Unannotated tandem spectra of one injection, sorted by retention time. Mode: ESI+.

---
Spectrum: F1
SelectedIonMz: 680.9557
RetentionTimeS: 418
mzs: [133.0913, 247.2153, 89.0637, 291.2431, 177.1197, 121.0700, 365.1501, 144.0828, 166.0977, 451.2480, 165.0979, 407.2194, 147.0856, 188.1106, 221.1472, 102.0718, 124.0859, 495.2749, 337.1174, 248.2185, 292.2478, 85.1049, 131.0750, 146.0997, 149.1019, 210.1263, 87.0479, 175.1045, 155.1056, 273.2325, 366.1537, 209.1258, 134.0944, 163.1184]
intensities: [999, 687, 514, 462, 447, 295, 293, 246, 220, 206, 184, 164, 153, 147, 142, 137, 136, 124, 119, 118, 104, 86, 83, 81, 81, 81, 77, 71, 70, 65, 65, 65, 58, 56]

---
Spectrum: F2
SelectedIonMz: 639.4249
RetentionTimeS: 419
mzs: [636.4019, 133.0919, 636.9047, 247.2159, 89.0640, 637.4047, 177.1195, 121.0702, 291.2445, 165.0980, 451.2502, 144.0835, 407.2215, 102.0726, 147.0871, 166.0984, 124.0862, 495.2771, 248.2198, 637.9056, 221.1486, 87.0482, 85.1056, 146.1004, 188.1124, 363.1930, 292.2485, 155.1056, 149.1025, 71.0898, 163.1191, 80.0586, 539.3051, 134.0950, 135.0869, 452.2531]
intensities: [999, 731, 688, 469, 456, 336, 314, 310, 279, 173, 172, 155, 152, 146, 137, 129, 126, 120, 106, 96, 88, 78, 76, 73, 64, 63, 62, 58, 56, 54, 54, 52, 52, 48, 47, 47]

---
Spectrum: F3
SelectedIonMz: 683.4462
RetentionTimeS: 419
mzs: [683.4384, 680.4293, 133.0918, 680.9315, 247.2163, 89.0641, 177.1202, 291.2445, 681.4342, 121.0701, 144.0832, 407.2223, 166.0978, 451.2492, 165.0981, 147.0873, 495.2779, 124.0862, 102.0727, 221.1475, 681.9347, 188.1122, 248.2200, 149.1026, 85.1052, 87.0483, 155.1068, 146.1008, 292.2481, 363.1953, 366.1536, 539.3046, 210.1276, 175.1048, 365.1537, 131.0763]
intensities: [999, 139, 122, 108, 72, 65, 65, 51, 50, 39, 37, 29, 28, 27, 26, 23, 22, 20, 19, 16, 16, 16, 14, 14, 12, 12, 12, 12, 12, 11, 11, 10, 10, 9, 9, 9]

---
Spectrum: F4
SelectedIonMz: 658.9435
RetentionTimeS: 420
mzs: [133.0918, 247.2166, 89.0637, 177.1198, 291.2438, 121.0700, 144.0834, 451.2493, 407.2222, 166.0981, 165.0984, 147.0867, 495.2774, 221.1487, 124.0864, 188.1123, 102.0723, 248.2199, 149.1016, 87.0481, 292.2486, 85.1055, 363.1938, 155.1063, 80.0589, 135.0863, 210.1264, 175.1044, 131.0764, 539.3037, 146.1011, 163.1195]
intensities: [999, 774, 662, 560, 531, 449, 327, 283, 253, 243, 227, 206, 206, 176, 159, 146, 140, 132, 120, 115, 112, 102, 98, 90, 75, 75, 74, 72, 69, 69, 68, 67]

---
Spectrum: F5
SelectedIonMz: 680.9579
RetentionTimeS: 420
mzs: [133.0921, 247.2164, 365.1512, 89.0637, 177.1203, 291.2446, 121.0703, 144.0841, 337.1187, 451.2487, 407.2213, 166.0974, 165.0977, 366.1540, 495.2780, 149.1026, 147.0865, 124.0865, 221.1480, 102.0721, 188.1116, 363.1913, 248.2197, 87.0488, 292.2483, 131.0757, 163.1188, 146.1010, 210.1267, 155.1063, 85.1063, 135.0875]
intensities: [999, 691, 681, 568, 538, 490, 351, 317, 287, 284, 254, 209, 199, 190, 176, 173, 170, 153, 151, 145, 142, 117, 117, 114, 108, 90, 90, 89, 79, 78, 78, 73]

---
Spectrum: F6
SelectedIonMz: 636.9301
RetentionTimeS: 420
mzs: [133.0918, 247.2164, 89.0639, 177.1195, 291.2448, 121.0698, 144.0832, 407.2203, 451.2496, 166.0979, 165.0979, 147.0866, 495.2781, 124.0861, 188.1111, 221.1478, 248.2203, 85.1053, 102.0716, 539.3044, 149.1012, 87.0477, 210.1272, 363.1927, 209.1264, 163.1192, 292.2480, 131.0756]
intensities: [999, 641, 543, 478, 451, 440, 300, 233, 229, 226, 209, 181, 176, 154, 139, 139, 132, 132, 115, 92, 90, 87, 81, 80, 79, 77, 72, 72]

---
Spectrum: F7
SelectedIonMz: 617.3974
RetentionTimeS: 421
mzs: [617.3941, 614.3849, 614.8867, 133.0912, 247.2154, 89.0637, 615.3895, 121.0696, 177.1194, 291.2429, 144.0833, 407.2191, 451.2471, 147.0859, 166.0971, 495.2739, 165.0974, 124.0860, 615.8904, 149.1025, 85.1052, 102.0720, 248.2182, 188.1103, 221.1465, 155.1056, 87.0478, 540.0239, 71.0893, 363.1928, 135.0860, 292.2463]
intensities: [999, 176, 112, 100, 68, 58, 55, 48, 44, 39, 33, 30, 27, 24, 22, 22, 22, 18, 18, 17, 14, 14, 13, 13, 13, 12, 11, 11, 10, 10, 10, 10]

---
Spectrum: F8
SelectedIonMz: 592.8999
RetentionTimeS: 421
mzs: [133.0912, 247.2156, 89.0636, 177.1195, 121.0695, 291.2428, 147.0865, 451.2486, 144.0833, 407.2187, 165.0978, 166.0984, 495.2765, 221.1474, 149.1024, 85.1056, 248.2186, 188.1106, 87.0477, 163.1191, 102.0727, 135.0849, 124.0856, 363.1922, 539.3017, 297.2539, 71.0896, 292.2488, 210.1256]
intensities: [999, 757, 682, 537, 516, 493, 407, 354, 333, 298, 286, 241, 219, 161, 157, 155, 152, 150, 137, 136, 130, 128, 128, 115, 98, 92, 90, 90, 87]

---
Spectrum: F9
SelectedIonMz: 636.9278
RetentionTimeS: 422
mzs: [133.0914, 337.1170, 247.2148, 89.0632, 177.1189, 291.2437, 121.0695, 338.1214, 451.2482, 144.0828, 165.0971, 147.0864, 166.0968, 149.1019, 407.2187, 188.1101, 163.1183, 495.2755, 221.1461, 633.4363, 124.0856, 210.1275, 102.0722, 371.2251, 248.2162, 135.0864, 85.1048, 363.1924, 87.0472, 134.0944, 539.3018]
intensities: [999, 656, 593, 567, 478, 437, 377, 331, 251, 251, 239, 211, 206, 202, 202, 156, 151, 144, 143, 142, 138, 137, 120, 118, 107, 105, 99, 99, 91, 84, 74]

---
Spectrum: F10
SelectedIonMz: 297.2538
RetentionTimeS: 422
mzs: [169.1285, 95.0894, 81.0740, 155.1499, 109.1052, 135.1219, 107.0898, 170.1322, 93.0742, 79.0577, 67.0582, 123.1218, 121.1064, 153.1333, 83.0893, 279.2404, 181.1658, 149.1394, 91.0576, 113.0635, 147.1236, 137.1375, 119.0904, 245.0784, 127.1173, 96.0929, 145.1060, 251.2474, 105.0746, 71.0166, 127.0811, 173.1393, 169.1658, 95.0528, 85.0688, 133.1060]
intensities: [999, 379, 275, 249, 191, 172, 121, 117, 100, 86, 72, 64, 62, 55, 47, 46, 45, 44, 43, 42, 42, 42, 40, 38, 36, 36, 34, 33, 31, 29, 29, 27, 26, 26, 25, 23]

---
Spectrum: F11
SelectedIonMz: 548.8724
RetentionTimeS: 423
mzs: [133.0910, 247.2161, 149.0657, 89.0634, 163.0822, 121.0696, 177.1197, 337.1166, 291.2424, 150.0690, 407.2205, 164.0864, 451.2470, 105.0386, 144.0816, 102.0723, 147.0852, 495.2707, 546.3879, 165.0961, 149.1013, 166.0979, 363.1940, 221.1479, 85.1053, 545.3916, 135.0875, 124.0846]
intensities: [999, 952, 938, 846, 822, 790, 533, 476, 462, 394, 368, 356, 328, 316, 282, 272, 249, 233, 231, 225, 195, 192, 189, 161, 150, 142, 134, 133]

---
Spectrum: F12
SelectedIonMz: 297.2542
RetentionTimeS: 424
mzs: [183.1454, 95.0897, 169.1291, 169.1654, 81.0737, 109.1057, 251.2471, 135.1225, 184.1492, 93.0740, 155.1506, 123.1218, 107.0903, 121.1058, 67.0569, 127.0805, 79.0582, 141.1326, 279.2437, 83.0888, 113.0653, 91.0581, 170.1329, 170.1682, 97.1053, 83.0526, 69.0743, 97.0689, 127.1167, 96.0930, 139.1175, 133.1061, 215.0311, 181.1684, 149.1383, 151.1543]
intensities: [999, 502, 496, 360, 274, 272, 200, 170, 127, 113, 108, 102, 91, 83, 80, 70, 63, 62, 53, 50, 48, 46, 46, 44, 43, 42, 40, 39, 38, 37, 36, 35, 35, 35, 34, 32]

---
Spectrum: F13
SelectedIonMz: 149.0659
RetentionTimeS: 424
mzs: [105.0389, 77.0427, 95.0529, 106.0420, 149.0655]
intensities: [999, 270, 227, 144, 105]

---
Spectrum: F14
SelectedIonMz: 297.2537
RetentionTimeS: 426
mzs: [183.1452, 95.0896, 169.1657, 109.1053, 153.1331, 251.2471, 135.1217, 81.0739, 184.1483, 121.1060, 93.0737, 107.0904, 83.0890, 67.0575, 79.0565, 113.0633, 151.1544, 141.1331, 170.1684, 97.0690, 97.1050, 96.0934, 123.1206, 233.2346, 91.0589, 149.1386, 105.0751, 69.0733, 127.0800, 169.1306, 83.0539, 261.2309, 154.1370]
intensities: [999, 295, 288, 187, 177, 147, 146, 139, 103, 98, 79, 71, 59, 51, 50, 45, 43, 40, 40, 35, 31, 30, 28, 28, 26, 25, 25, 25, 25, 24, 23, 21, 20]

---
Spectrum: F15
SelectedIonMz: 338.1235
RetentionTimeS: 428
mzs: [338.1225, 105.0388, 335.2018, 95.0904, 273.1180, 81.0740, 215.0346, 163.0815, 179.0103]
intensities: [999, 344, 264, 216, 181, 177, 169, 167, 163]

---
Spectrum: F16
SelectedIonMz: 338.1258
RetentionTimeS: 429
mzs: [338.1261, 251.0913, 105.0386, 215.0323, 233.0870, 163.0836, 131.0932, 149.1379]
intensities: [999, 887, 452, 387, 282, 268, 265, 258]

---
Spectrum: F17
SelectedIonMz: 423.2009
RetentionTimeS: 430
mzs: [423.2010, 301.1575, 420.3036, 421.3073, 371.2297, 302.1599, 105.0395, 353.2212, 163.0610, 163.0834, 179.1147, 181.0020, 277.1092, 294.1566, 89.0660, 354.2244, 162.9880, 243.1111]
intensities: [999, 440, 266, 67, 57, 53, 37, 30, 22, 17, 17, 13, 12, 11, 9, 9, 9, 9]

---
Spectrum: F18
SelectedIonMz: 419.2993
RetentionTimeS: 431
mzs: [419.2994, 163.0852, 105.0394, 301.1589, 293.1543, 164.0886, 371.2294, 142.0682, 353.2279, 333.1872, 171.0728, 106.0421, 215.0323, 133.1091, 372.2400]
intensities: [999, 152, 88, 64, 31, 24, 24, 11, 11, 7, 7, 6, 6, 5, 5]

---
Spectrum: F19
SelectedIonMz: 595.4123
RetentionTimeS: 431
mzs: [595.4131, 149.0679, 163.0847, 133.0935, 105.0395, 177.1224, 193.0963, 89.0645, 150.0704, 164.0836, 593.4001, 592.3896, 297.2609, 233.0907, 121.0720, 592.8872, 233.2380, 261.2363, 71.0909, 451.2519, 117.0989, 221.1506, 381.1169, 144.0867, 279.2484, 149.1053, 571.3723, 280.2487, 399.1591, 191.1205, 207.1096, 147.0894, 305.2638, 167.1519, 87.0509, 124.0881]
intensities: [999, 404, 403, 129, 74, 73, 50, 45, 39, 35, 30, 28, 27, 25, 25, 25, 21, 21, 21, 20, 18, 16, 15, 14, 14, 13, 12, 12, 12, 11, 11, 10, 9, 9, 9, 9]

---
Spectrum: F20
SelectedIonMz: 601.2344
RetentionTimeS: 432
mzs: [601.2344, 381.1141, 233.0905, 479.1924, 382.1164, 234.0945, 133.0928, 599.3881, 365.1548, 480.1965, 261.1221, 89.0647, 163.0846, 149.0660, 177.1233, 421.1472, 261.2342, 383.1222, 121.0697, 305.2640]
intensities: [999, 275, 234, 65, 54, 26, 23, 19, 17, 17, 17, 14, 13, 11, 10, 8, 8, 6, 6, 6]

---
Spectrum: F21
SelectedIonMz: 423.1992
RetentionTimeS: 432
mzs: [423.2000, 301.1563, 420.3004, 421.3048, 371.2288, 302.1591, 181.0007, 163.0833, 105.0389, 353.2160, 153.0016, 339.2334, 372.2296, 324.3437, 162.9889, 303.1609, 420.2513, 95.0907, 89.0640]
intensities: [999, 301, 280, 85, 74, 51, 47, 39, 33, 28, 25, 21, 20, 19, 17, 17, 15, 14, 13]

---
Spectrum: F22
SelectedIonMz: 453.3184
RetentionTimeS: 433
mzs: [453.3164, 450.3089, 450.8070, 451.3133, 89.0654, 133.0919, 251.0927, 428.2933, 233.0842, 277.1102, 207.0665, 251.0662, 109.1072, 121.1081, 151.0839, 149.0706, 87.0476, 240.1255, 365.1656, 371.2299, 105.0376, 135.0893, 85.1057, 102.0735, 144.0861, 163.0330, 375.2173, 333.2026, 147.1253, 187.1583, 267.0663]
intensities: [999, 565, 441, 194, 159, 146, 78, 68, 62, 61, 59, 57, 46, 41, 37, 36, 34, 34, 34, 34, 33, 31, 31, 31, 30, 30, 30, 29, 28, 28, 27]

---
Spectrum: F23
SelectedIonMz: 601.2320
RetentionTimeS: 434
mzs: [601.2322, 381.1123, 233.0894, 479.1890, 480.1928, 382.1165, 234.0923, 599.3851, 133.0928, 365.1541, 261.1227, 421.1457, 89.0642, 177.1191, 163.0830, 149.0671, 105.0383, 409.1473, 481.1964]
intensities: [999, 207, 191, 150, 43, 39, 22, 20, 19, 17, 15, 13, 10, 9, 9, 9, 8, 7, 7]

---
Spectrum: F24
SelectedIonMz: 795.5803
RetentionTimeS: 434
mzs: [795.5809, 133.0918, 793.5632, 89.0644, 792.6292, 177.1208]
intensities: [999, 15, 8, 8, 6, 5]

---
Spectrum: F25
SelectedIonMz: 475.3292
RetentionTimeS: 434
mzs: [475.3302, 473.3663, 472.3191, 472.8219, 133.0923, 89.0648, 177.1206, 251.0921, 207.0633, 154.0924, 340.2319, 450.3033, 473.8284, 105.0390, 109.1079, 473.2672, 251.0611, 166.0969, 102.0716, 85.1049, 331.1925, 205.0574, 277.1077, 449.1862, 144.0862, 97.1080, 87.0473, 375.2224]
intensities: [999, 645, 300, 225, 80, 77, 43, 30, 28, 28, 27, 26, 24, 21, 21, 21, 19, 19, 18, 17, 17, 17, 17, 16, 16, 16, 16, 15]

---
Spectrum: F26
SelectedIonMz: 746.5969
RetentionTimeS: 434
mzs: [133.0928, 177.1208, 746.5970, 89.0643, 729.5700, 221.1487, 730.5693, 85.1062, 265.1774, 271.2755, 315.3036, 127.1556, 131.0782, 178.1245, 547.3590, 183.2184, 175.1056, 113.1382, 99.1222, 117.0973, 134.0954, 125.1387, 161.1281, 111.1233, 87.0474, 743.4777, 731.5750, 227.2501, 239.1609, 179.1360, 309.2024, 135.1060, 744.4902, 353.2309, 371.2424, 159.1144]
intensities: [999, 590, 515, 410, 287, 177, 103, 94, 84, 79, 78, 70, 67, 65, 65, 61, 60, 58, 56, 56, 54, 53, 53, 44, 39, 34, 30, 30, 26, 26, 25, 25, 25, 24, 24, 24]

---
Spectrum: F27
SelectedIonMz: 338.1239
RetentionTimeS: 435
mzs: [251.0925, 338.1237, 318.2238, 233.0835, 277.1100, 207.0667, 105.0399, 161.0736, 189.0518, 225.0747, 181.0489, 321.1376, 121.1059, 296.2087, 197.0204, 149.0661, 163.0821, 215.0321, 239.0152, 109.1069, 205.0501]
intensities: [999, 718, 557, 551, 546, 497, 327, 284, 277, 249, 240, 221, 204, 204, 169, 162, 160, 160, 152, 148, 143]

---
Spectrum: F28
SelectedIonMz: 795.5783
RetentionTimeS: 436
mzs: [795.5796, 792.6302, 177.1217, 133.0916]
intensities: [999, 7, 6, 6]

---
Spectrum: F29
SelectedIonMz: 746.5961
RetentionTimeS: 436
mzs: [133.0922, 746.5955, 177.1210, 89.0645, 729.5691, 221.1494, 547.3566, 315.3045, 85.1056, 730.5783, 134.0959, 117.0971, 271.2770, 265.1757, 175.1031, 131.0767, 127.1528, 113.1375, 99.1222, 183.2185, 309.2031, 161.1262, 227.2499, 87.0482, 178.1246, 483.3948, 71.0906, 111.1228, 125.1390, 731.5646, 227.1389, 353.2334, 90.0673, 397.2545, 743.4548, 239.1614]
intensities: [999, 526, 510, 457, 266, 150, 115, 113, 106, 86, 81, 74, 73, 58, 57, 57, 56, 55, 53, 51, 44, 44, 44, 39, 37, 35, 33, 33, 31, 29, 23, 22, 21, 20, 20, 20]

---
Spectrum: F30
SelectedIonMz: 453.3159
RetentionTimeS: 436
mzs: [453.3140, 450.3053, 450.8078, 451.3106, 133.0935, 89.0639, 428.2891, 251.0894, 177.1197, 241.2295, 251.0646, 233.0825, 277.1102, 296.2028, 451.8118, 102.0749, 144.0869, 205.0579, 93.0763, 321.1416, 97.1050, 109.1068, 207.0623, 95.0895, 428.7913, 121.0695, 85.1073, 90.0665, 275.1176, 151.0828, 289.1776]
intensities: [999, 732, 585, 173, 144, 123, 106, 105, 102, 101, 75, 73, 70, 64, 49, 44, 44, 39, 38, 38, 36, 36, 36, 35, 35, 32, 31, 31, 31, 30, 29]

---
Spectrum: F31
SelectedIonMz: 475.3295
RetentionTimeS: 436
mzs: [473.3670, 475.3296, 472.3214, 472.8221, 133.0928, 177.1201, 154.0938, 89.0645, 142.0943, 251.0695, 375.2138, 449.1832, 102.0740, 251.0944, 289.1736, 277.1092, 333.2031, 105.0741, 144.0836, 431.2677, 241.2245, 124.0834, 318.7240, 85.1059, 473.8243]
intensities: [999, 929, 327, 261, 97, 68, 60, 60, 44, 41, 37, 36, 35, 35, 33, 32, 32, 26, 24, 22, 22, 21, 21, 20, 20]

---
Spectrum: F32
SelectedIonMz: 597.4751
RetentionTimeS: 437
mzs: [133.0899, 89.0629, 595.3977, 177.1180, 381.1064, 233.0852, 85.1052, 163.0803, 149.0650, 479.1845, 221.1463, 105.0366, 99.1198, 134.0952, 71.0881, 117.0966, 113.1329, 415.2707, 175.1010, 594.3798, 315.2999, 131.0753, 178.1185, 166.0971, 121.0681, 111.1216, 371.2413, 407.2226, 87.0468, 261.2279, 595.8748, 451.2382, 144.0811, 311.2657, 227.2465, 265.1729]
intensities: [999, 855, 519, 423, 294, 278, 245, 179, 163, 104, 101, 88, 87, 79, 75, 74, 71, 63, 60, 57, 54, 53, 53, 52, 51, 51, 48, 47, 47, 46, 46, 43, 42, 42, 41, 39]

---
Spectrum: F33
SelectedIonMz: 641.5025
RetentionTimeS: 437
mzs: [133.0906, 177.1172, 89.0624, 639.4260, 221.1454, 85.1044, 127.1526, 113.1368, 134.0942, 117.0954, 71.0876, 175.1019, 178.1203, 261.2262, 337.1183, 87.0470, 315.2977, 592.3997, 107.0769, 271.2700, 638.4249, 131.0773, 305.2586, 97.1046, 340.2313, 443.3681, 183.2149, 83.0895, 384.2584, 135.0876, 362.7461, 311.2632, 639.3547, 327.2121, 121.0682, 111.1213]
intensities: [999, 464, 409, 188, 107, 90, 86, 80, 76, 75, 71, 68, 66, 64, 53, 46, 46, 42, 41, 41, 41, 40, 38, 37, 36, 36, 35, 34, 34, 32, 31, 30, 30, 30, 30, 29]

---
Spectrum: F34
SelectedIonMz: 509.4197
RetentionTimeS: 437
mzs: [507.3434, 133.0898, 89.0629, 177.1164, 85.1038, 327.2146, 87.0455, 333.2042, 149.0657, 251.0891, 283.1841, 134.0929, 460.3158, 163.1172, 274.1862, 296.2006, 97.1034, 111.1220, 125.0996, 318.2114, 107.0739, 71.0883, 445.2006, 303.1241, 375.2141, 207.0621, 221.1467]
intensities: [999, 455, 388, 202, 130, 59, 50, 50, 47, 47, 43, 42, 41, 39, 37, 36, 34, 31, 31, 30, 29, 27, 27, 27, 27, 27, 27]

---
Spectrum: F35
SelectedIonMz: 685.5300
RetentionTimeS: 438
mzs: [133.0901, 177.1177, 89.0629, 683.4384, 111.1198, 99.1204, 221.1477, 113.1352, 682.4524, 117.0948, 315.2981, 134.0946, 271.2718, 127.1518, 355.2901, 178.1206, 125.1376, 636.4292, 85.1044, 503.3228, 71.0887, 265.1740, 175.1042, 685.5365, 87.0482, 90.0668, 384.2597, 183.2168, 369.2685, 619.4562, 131.0734, 671.5140, 135.1028, 261.2304, 362.2421, 672.5177]
intensities: [999, 585, 553, 96, 82, 76, 74, 69, 69, 65, 62, 60, 58, 58, 57, 53, 51, 49, 49, 48, 45, 44, 39, 39, 36, 36, 34, 34, 34, 33, 31, 31, 31, 29, 28, 28]

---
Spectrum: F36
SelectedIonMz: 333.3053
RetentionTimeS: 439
mzs: [149.0623, 105.0349, 150.0648, 85.1040, 89.0593, 151.1004, 197.0168, 233.0771, 277.1057, 71.0887, 251.0893, 207.0584, 179.0074, 331.2101, 106.0395, 215.0233, 311.2043, 133.0975]
intensities: [999, 327, 108, 93, 87, 64, 54, 46, 45, 44, 41, 39, 37, 34, 33, 33, 32, 31]

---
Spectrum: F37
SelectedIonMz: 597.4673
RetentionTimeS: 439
mzs: [133.0881, 89.0619, 177.1150, 85.1025, 595.3823, 221.1440, 178.1177, 415.2573, 134.0939, 117.0936, 113.1351, 135.1013, 127.1497, 311.2600, 87.0449, 583.4447, 99.1188, 271.2679, 90.0645, 283.1813, 407.0653, 111.1178, 553.4382, 227.2380, 71.0865, 169.1972, 183.2143, 251.0859, 318.2075, 563.3266, 594.4020, 340.2243, 102.0688, 121.1045, 165.0936, 362.2408]
intensities: [999, 557, 468, 155, 98, 88, 63, 62, 57, 54, 51, 42, 42, 41, 39, 38, 36, 36, 35, 35, 34, 34, 32, 31, 29, 28, 28, 27, 27, 26, 26, 25, 25, 25, 25, 25]

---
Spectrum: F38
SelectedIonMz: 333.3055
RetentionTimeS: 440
mzs: [149.0621, 105.0351, 85.1033, 150.0665, 89.0618, 151.0958, 215.0276, 106.0382, 71.0865, 181.0385, 95.0511]
intensities: [999, 275, 100, 93, 85, 74, 74, 43, 38, 36, 32]

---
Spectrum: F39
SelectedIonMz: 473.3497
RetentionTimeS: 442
mzs: [473.3528, 133.0882, 89.0611, 177.1157, 251.0842, 144.0781, 318.2140, 277.1012]
intensities: [999, 16, 14, 10, 8, 6, 5, 5]

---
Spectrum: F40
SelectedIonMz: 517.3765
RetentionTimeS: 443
mzs: [517.3793, 515.3699, 133.0895, 89.0626, 177.1161, 207.0590, 515.2565]
intensities: [999, 22, 20, 13, 9, 6, 6]

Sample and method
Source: Homo sapiens
Acquired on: maXis
Preparation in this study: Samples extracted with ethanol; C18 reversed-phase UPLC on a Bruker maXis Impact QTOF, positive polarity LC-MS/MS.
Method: C18 RP-UPLC maXis Impact positive mode
Clinical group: healthy late preterm infant
Material: oral cavity swab
MassIVE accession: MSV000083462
